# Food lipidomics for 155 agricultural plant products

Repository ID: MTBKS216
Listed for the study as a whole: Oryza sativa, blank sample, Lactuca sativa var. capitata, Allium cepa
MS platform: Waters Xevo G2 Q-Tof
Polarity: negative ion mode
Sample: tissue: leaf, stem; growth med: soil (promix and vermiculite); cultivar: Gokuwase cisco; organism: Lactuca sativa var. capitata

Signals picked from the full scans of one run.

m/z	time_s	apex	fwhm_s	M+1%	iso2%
972.7685	449	1.6e2	1	-	-
956.7604	450	5.6e2	2	-	-
136.0543	450	3.5e2	2	-	-
991.8191	450	1.6e2	2	-	-
870.6223	450	4.4e2	4	-	-
970.7870	450	3.5e2	4	-	-
322.7187	450	2.6e2	1	-	-
144.8832	450	3.2e2	3	-	-
1424.9710	450	2.5e2	1	-	-
952.5110	450	2.1e2	5	-	-
946.7562	450	2.1e2	5	-	-
1446.9540	451	2.6e2	5	-	-
1443.9392	451	2.2e2	2	-	-
187.9458	451	2.1e2	1	-	-
672.4887	451	2.0e2	2	-	-
561.5339	451	4.0e2	3	-	-
1445.9272	451	2.7e2	3	-	-
699.6162	451	2.6e2	3	-	-
1447.9768	451	2.1e2	3	73	-
601.5566	451	5.3e2	4	-	-
673.4949	452	2.8e2	1	-	-
960.7470	452	2.5e2	4	-	-
694.4467	452	3.5e2	3	-	-
692.4301	452	2.8e2	2	-	-
939.5388	452	2.2e2	8	-	-
709.6372	452	6.2e2	10	56	-
672.4691	452	3.8e2	4	64	-
975.8175	452	3.1e2	4	-	-
961.7487	452	2.8e2	3	-	-
935.7432	452	2.9e2	3	-	-
933.7366	453	4.9e2	5	-	-
969.7797	453	4.2e2	4	-	-
696.4682	453	5.2e2	5	-	-
123.0571	453	2.7e2	4	-	-
939.5238	453	2.3e2	3	-	-
106.0440	453	1.9e2	2	-	-
857.6752	453	1.6e2	3	-	-
937.5375	453	6.5e2	7	-	-
673.5863	454	4.2e2	4	-	-
803.5639	454	2.7e2	2	-	-
956.7508	454	3.9e2	2	-	-
952.5321	454	2.8e2	2	-	-
685.6321	454	2.7e2	2	-	-
1421.9301	454	2.1e2	2	-	-
697.4731	454	3.6e2	2	-	-
1139.8748	454	3.5e2	1	-	-
142.8835	454	3.1e2	4	-	-
536.4405	454	3.0e2	4	-	-
934.7256	454	2.9e2	2	-	-
324.7178	454	2.9e2	1	-	-
722.9762	454	2.0e2	2	131	-
976.8375	454	1.8e2	2	-	-
561.5165	454	1.8e2	1	-	-
669.4472	455	6.0e2	4	-	-
697.4874	455	5.4e2	2	-	-
956.7731	455	3.7e2	3	-	-
842.5933	455	3.1e2	2	-	-
1399.9521	455	3.1e2	5	-	-
1425.9626	455	2.8e2	2	-	-
187.9463	455	1.9e2	2	-	-
144.8813	456	4.5e2	6	-	-
694.4563	456	3.7e2	3	-	-
1446.9603	456	3.1e2	1	-	-
959.7513	456	2.3e2	2	-	-
670.4475	456	3.5e2	2	-	-
945.7464	456	3.1e2	3	-	-
952.5089	456	2.4e2	3	-	-
711.4690	456	2.3e2	1	-	-
691.4350	456	3.5e2	8	-	-
870.6319	456	2.5e2	4	-	-
947.7485	456	1.8e2	2	-	-
195.8123	456	5.7e2	2	-	-
150.0702	457	2.7e2	3	-	-
842.6002	457	2.0e2	2	-	-
1445.9474	457	4.4e2	6	-	-
938.5372	457	4.2e2	3	-	-
106.0398	458	3.5e2	2	-	-
124.0532	458	2.5e2	2	-	-
769.4334	458	1.7e2	3	-	-
684.6203	458	1.5e2	2	-	-
142.8815	458	3.7e2	2	-	-
975.8103	458	2.4e2	2	-	-
951.5031	458	2.5e2	4	-	-
673.4726	458	2.3e2	5	-	-
320.7185	458	2.1e2	1	-	-
691.4260	459	2.7e2	4	-	-
1524.1316	459	1.6e2	2	-	-
669.4464	459	6.0e2	2	-	-
1447.9190	459	4.4e2	1	-	-
699.4777	459	2.8e2	3	-	-
187.9407	459	2.0e2	2	-	-
1446.9635	459	1.6e2	2	-	-
139.0056	459	2.1e2	2	-	-
136.0527	459	1.5e2	4	-	-
1400.9579	460	1.7e2	5	-	-
969.7760	460	2.1e2	2	-	-
1445.9263	460	2.1e2	2	-	-
144.8766	460	1.8e2	2	-	-
842.5898	460	2.7e2	2	-	-
683.6271	460	2.1e2	1	-	-
